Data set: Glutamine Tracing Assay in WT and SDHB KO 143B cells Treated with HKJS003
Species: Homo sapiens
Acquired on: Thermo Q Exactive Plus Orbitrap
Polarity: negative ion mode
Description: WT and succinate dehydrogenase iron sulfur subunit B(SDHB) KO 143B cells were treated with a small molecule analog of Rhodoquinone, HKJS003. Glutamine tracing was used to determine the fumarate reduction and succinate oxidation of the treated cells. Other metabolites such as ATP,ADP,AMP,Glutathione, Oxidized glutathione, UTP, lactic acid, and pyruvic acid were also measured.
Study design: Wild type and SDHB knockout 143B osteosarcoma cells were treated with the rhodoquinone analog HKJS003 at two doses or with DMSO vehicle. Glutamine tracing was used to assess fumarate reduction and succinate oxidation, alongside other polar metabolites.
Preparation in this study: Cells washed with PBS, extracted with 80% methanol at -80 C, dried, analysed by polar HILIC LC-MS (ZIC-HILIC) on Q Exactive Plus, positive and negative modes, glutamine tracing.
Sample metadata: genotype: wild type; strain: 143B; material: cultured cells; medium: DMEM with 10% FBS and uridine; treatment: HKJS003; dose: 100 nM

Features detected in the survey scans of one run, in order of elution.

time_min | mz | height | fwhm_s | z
2.01 | 419.258 | 6.2e4 | 26 | 1
2.01 | 283.229 | 6.0e4 | 10 | -
2.01 | 297.047 | 5.2e4 | 13 | -
2.03 | 251.202 | 4.1e5 | 9 | 1
2.03 | 844.573 | 3.7e5 | 16 | 1
2.03 | 804.578 | 3.6e5 | 22 | -
2.03 | 671.467 | 2.6e5 | 14 | -
2.03 | 828.576 | 2.4e5 | 16 | 1
2.03 | 870.588 | 2.0e5 | 16 | 1
2.03 | 252.074 | 1.8e5 | 6 | -
2.03 | 790.524 | 1.8e5 | 10 | -
2.03 | 854.593 | 1.7e5 | 14 | 1
2.03 | 866.556 | 1.7e5 | 13 | 1
2.03 | 277.217 | 1.6e5 | 8 | -
2.03 | 852.577 | 1.5e5 | 14 | 1
2.03 | 269.132 | 1.3e5 | 7 | -
2.03 | 341.306 | 1.3e5 | 9 | -
2.03 | 509.289 | 1.1e5 | 9 | -
2.03 | 816.541 | 1.1e5 | 12 | -
2.03 | 832.571 | 1.1e5 | 14 | 1
2.03 | 303.233 | 1.1e5 | 11 | -
2.03 | 796.554 | 9.3e4 | 13 | -
2.03 | 840.540 | 9.2e4 | 9 | -
2.03 | 144.110 | 6.4e4 | 9 | -
2.03 | 285.244 | 5.9e4 | 9 | -
2.03 | 301.239 | 5.4e4 | 7 | -
2.04 | 277.145 | 2.6e5 | 7 | 1
2.04 | 315.291 | 2.4e5 | 10 | 1
2.04 | 297.244 | 2.1e5 | 10 | 1
2.04 | 699.498 | 1.9e5 | 16 | -
2.04 | 343.322 | 1.5e5 | 10 | 1
2.04 | 674.485 | 1.2e5 | 27 | -
2.06 | 778.561 | 2.9e5 | 20 | 1
2.06 | 830.593 | 2.4e5 | 23 | 1
2.06 | 249.078 | 1.5e5 | 7 | -
2.06 | 802.562 | 1.5e5 | 14 | -
2.06 | 233.155 | 1.4e5 | 12 | -
2.06 | 806.556 | 1.3e5 | 16 | 1
2.06 | 299.259 | 9.2e4 | 12 | -
2.06 | 295.228 | 9.1e4 | 9 | -
2.06 | 752.547 | 9.0e4 | 19 | -
2.06 | 299.202 | 5.4e4 | 9 | -
2.06 | 645.451 | 2.1e5 | 14 | 1
2.06 | 672.471 | 1.2e5 | 17 | -
2.06 | 697.482 | 1.1e5 | 16 | 1
2.06 | 659.503 | 7.3e4 | 27 | 1
2.06 | 223.170 | 6.3e4 | 7 | -
2.06 | 631.472 | 5.5e4 | 19 | 1
2.08 | 271.228 | 2.1e5 | 12 | -
2.08 | 776.546 | 1.9e5 | 13 | 1
2.08 | 211.170 | 1.6e5 | 9 | -
2.08 | 826.559 | 9.4e4 | 12 | 1
2.08 | 234.064 | 9.0e4 | 8 | -
2.08 | 856.607 | 8.9e4 | 23 | -
2.08 | 191.093 | 8.3e4 | 17 | -
2.08 | 151.062 | 7.4e4 | 7 | -
2.08 | 117.019 | 7.3e4 | 6 | -
2.08 | 283.147 | 6.8e4 | 10 | -
2.08 | 143.915 | 6.5e4 | 13 | -
2.08 | 249.083 | 5.5e4 | 12 | -
2.08 | 675.488 | 6.1e4 | 20 | 1
2.08 | 657.487 | 5.5e4 | 23 | -
2.10 | 353.049 | 3.5e5 | 7 | 1
2.10 | 673.482 | 3.1e5 | 20 | -
2.10 | 197.154 | 2.9e5 | 9 | -
2.10 | 848.599 | 2.2e5 | 35 | 1
2.10 | 244.138 | 1.2e5 | 7 | -
2.10 | 700.500 | 9.3e4 | 17 | -
2.10 | 219.175 | 8.0e4 | 16 | -
2.10 | 263.142 | 6.5e4 | 6 | -
2.10 | 528.274 | 6.4e4 | 10 | 1
2.10 | 91.176 | 6.0e4 | 16 | -
2.10 | 207.139 | 5.6e4 | 10 | -
2.13 | 269.140 | 4.0e5 | 7 | 1
2.13 | 806.592 | 3.9e5 | 32 | 1
2.13 | 134.894 | 2.8e5 | 29 | -
2.13 | 805.581 | 1.8e5 | 22 | -
2.13 | 832.608 | 1.2e5 | 32 | -
2.13 | 343.260 | 1.1e5 | 6 | -
2.13 | 824.584 | 9.5e4 | 23 | -
2.13 | 136.891 | 9.3e4 | 17 | -
2.13 | 429.080 | 3.3e5 | 9 | 1
2.15 | 763.562 | 4.5e5 | 20 | 1
2.15 | 76.003 | 1.9e5 | 4 | -
2.15 | 365.118 | 1.3e5 | 8 | 1
2.15 | 735.531 | 6.2e4 | 13 | -
2.15 | 780.574 | 6.0e4 | 27 | -
2.15 | 169.123 | 5.7e4 | 13 | -
2.15 | 131.070 | 5.5e4 | 7 | -
2.15 | 183.138 | 5.4e4 | 25 | -
2.16 | 599.321 | 2.1e5 | 9 | 1
2.16 | 522.284 | 1.5e5 | 9 | 1
2.16 | 492.346 | 7.1e4 | 10 | -
2.16 | 614.456 | 5.4e4 | 14 | 1
2.18 | 236.078 | 1.2e5 | 7 | -
2.18 | 253.145 | 1.2e5 | 9 | -
2.18 | 464.315 | 1.0e5 | 9 | 1
2.18 | 159.030 | 8.7e4 | 13 | -
2.18 | 211.134 | 8.1e4 | 20 | -
2.18 | 761.547 | 7.7e4 | 14 | -
2.18 | 524.300 | 7.4e4 | 10 | -
2.18 | 188.111 | 7.1e4 | 6 | -
2.18 | 808.600 | 6.3e4 | 30 | -
2.18 | 619.290 | 6.0e4 | 9 | 1
2.18 | 747.567 | 5.9e4 | 14 | -
2.18 | 153.030 | 5.9e4 | 9 | -
2.18 | 116.034 | 5.8e4 | 13 | -
2.18 | 180.989 | 5.2e4 | 7 | -
2.18 | 597.306 | 1.6e5 | 10 | 1
2.20 | 329.191 | 2.0e5 | 7 | 1
2.20 | 176.082 | 5.2e4 | 7 | -
2.20 | 616.472 | 2.3e5 | 19 | 1
2.20 | 478.294 | 1.6e5 | 9 | 1
2.20 | 480.310 | 1.3e5 | 10 | 1
2.20 | 500.279 | 6.1e4 | 12 | 1
2.22 | 436.284 | 1.2e5 | 7 | 1
2.23 | 270.026 | 6.0e4 | 6 | -
2.25 | 171.059 | 2.1e5 | 9 | -
2.25 | 158.060 | 1.8e5 | 7 | -
2.25 | 568.363 | 1.4e5 | 10 | -
2.25 | 437.268 | 9.0e4 | 9 | 1
2.25 | 237.089 | 8.7e4 | 25 | -
2.25 | 129.038 | 7.3e4 | 187 | -
2.25 | 151.039 | 6.1e4 | 20 | -
2.25 | 584.358 | 3.0e5 | 9 | 1
2.25 | 433.017 | 1.5e5 | 7 | 1
2.25 | 355.074 | 9.4e4 | 7 | 1
2.25 | 417.074 | 8.5e4 | 7 | -
2.25 | 498.290 | 6.1e4 | 10 | 1
2.27 | 582.342 | 4.4e5 | 9 | 1
2.27 | 396.087 | 4.3e5 | 7 | 1
2.27 | 74.006 | 4.2e5 | 7 | -
2.27 | 117.033 | 3.3e5 | 9 | -
2.27 | 193.048 | 2.0e5 | 7 | -
2.27 | 435.252 | 1.7e5 | 10 | 1
2.27 | 165.040 | 1.6e5 | 36 | -
2.27 | 114.037 | 1.5e5 | 9 | -
2.27 | 213.149 | 7.3e4 | 122 | -
2.27 | 150.001 | 6.8e4 | 71 | -
2.27 | 834.623 | 5.9e4 | 14 | -
2.27 | 74.004 | 5.5e4 | 7 | -
2.27 | 452.279 | 5.3e4 | 12 | -
2.27 | 232.084 | 5.2e4 | 4 | -
2.28 | 570.379 | 1.0e5 | 10 | 1
2.28 | 494.326 | 8.2e4 | 10 | 1
2.28 | 566.347 | 7.6e4 | 12 | 1
2.30 | 409.236 | 1.9e5 | 9 | 1
2.30 | 289.088 | 1.4e5 | 13 | -
2.30 | 540.332 | 1.3e5 | 9 | 1
2.30 | 418.069 | 8.6e4 | 8 | 1
2.30 | 144.110 | 8.3e4 | 23 | -
2.30 | 185.111 | 5.2e4 | 22 | -
2.30 | 277.018 | 1.7e5 | 7 | 1
2.32 | 542.347 | 2.7e5 | 9 | 1
2.32 | 369.312 | 5.2e4 | 8 | -
2.32 | 554.311 | 9.1e4 | 12 | 1
2.32 | 351.034 | 9.0e4 | 7 | 1
2.34 | 187.006 | 2.7e5 | 10 | -
2.34 | 395.257 | 7.2e4 | 8 | -
2.34 | 188.093 | 6.0e4 | 7 | -
2.35 | 307.113 | 2.6e5 | 8 | -
2.37 | 173.118 | 6.5e4 | 77 | -
2.37 | 528.295 | 6.0e4 | 9 | -
2.39 | 242.176 | 2.9e5 | 6 | 1
2.39 | 188.035 | 9.8e4 | 7 | -
2.39 | 448.307 | 5.4e4 | 9 | 1
2.42 | 341.281 | 1.7e5 | 6 | 1
2.44 | 207.012 | 2.8e5 | 7 | -
2.44 | 76.987 | 6.9e4 | 7 | -
2.44 | 145.086 | 5.7e4 | 135 | -
2.45 | 255.114 | 2.0e5 | 6 | 1
2.47 | 117.019 | 1.2e5 | 9 | -
2.47 | 107.037 | 1.0e5 | 10 | -
2.47 | 199.073 | 6.4e4 | 6 | -
2.47 | 122.071 | 5.9e4 | 6 | -
2.47 | 107.049 | 5.4e4 | 13 | -
2.49 | 182.045 | 1.1e5 | 9 | -
2.49 | 143.915 | 8.8e4 | 18 | -
2.51 | 203.105 | 1.2e5 | 6 | -
2.51 | 213.963 | 8.9e4 | 9 | -
2.51 | 149.060 | 6.7e4 | 12 | -
2.52 | 289.120 | 6.2e4 | 6 | -
2.54 | 180.033 | 8.5e4 | 16 | -
2.54 | 128.071 | 5.8e4 | 16 | -
2.54 | 506.247 | 2.8e5 | 13 | 1
2.54 | 513.155 | 5.2e4 | 16 | 1
2.59 | 117.928 | 1.1e5 | 125 | -
2.59 | 117.019 | 1.1e5 | 6 | -
2.59 | 178.061 | 8.5e4 | 12 | -
2.59 | 178.902 | 7.5e4 | 138 | -
2.59 | 94.992 | 7.3e4 | 26 | -
2.59 | 115.014 | 6.1e4 | 15 | -
2.59 | 232.084 | 5.9e4 | 8 | -
2.64 | 210.078 | 1.8e5 | 12 | -
2.64 | 174.078 | 1.1e5 | 12 | -
2.64 | 169.051 | 9.1e4 | 10 | -
2.64 | 117.019 | 8.8e4 | 7 | -
2.64 | 155.035 | 8.5e4 | 10 | -
2.64 | 225.089 | 1.7e5 | 9 | 1
2.64 | 228.089 | 1.3e5 | 4 | 1
